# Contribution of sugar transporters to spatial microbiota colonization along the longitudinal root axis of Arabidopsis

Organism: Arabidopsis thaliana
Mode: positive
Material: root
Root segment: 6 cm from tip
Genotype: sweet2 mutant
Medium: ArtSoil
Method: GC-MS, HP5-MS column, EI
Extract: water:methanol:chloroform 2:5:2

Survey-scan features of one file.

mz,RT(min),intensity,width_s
205.1,19.96,1.2e5,2
230.1,19.96,1.2e5,2
320.2,19.96,1.1e5,2
189.1,19.96,1.1e5,2
229.1,19.96,8.9e4,2
257.1,19.96,8.8e4,2
221.1,19.96,8.5e4,2
231.1,19.96,7.8e4,2
133.0,19.96,7.4e4,2
157.0,19.96,7.0e4,2
117.0,19.96,6.8e4,2
143.0,19.96,5.4e4,2
305.1,19.96,5.3e4,2
259.1,19.96,5.2e4,2
321.2,19.96,5.0e4,2
155.1,19.96,4.8e4,2
203.1,19.96,4.7e4,2
291.1,19.96,4.4e4,2
345.1,19.96,4.2e4,2
215.1,19.96,4.2e4,2
450.2,19.96,3.6e4,2
347.2,19.96,3.2e4,2
241.1,19.96,2.7e4,2
306.1,19.96,2.7e4,2
232.1,19.96,2.6e4,2
293.1,19.96,2.5e4,2
233.1,19.96,2.4e4,2
435.2,19.96,2.2e4,2
69.0,19.96,2.0e4,2
101.0,19.96,1.9e4,2
183.0,19.96,1.9e4,2
227.1,19.96,1.8e4,2
199.0,19.96,1.8e4,2
317.1,19.96,1.7e4,2
307.1,19.96,1.7e4,2
142.1,19.96,1.7e4,2
177.0,19.96,1.6e4,2
163.1,19.96,1.5e4,2
355.1,19.96,5.2e4,2
247.1,19.96,2.9e4,2
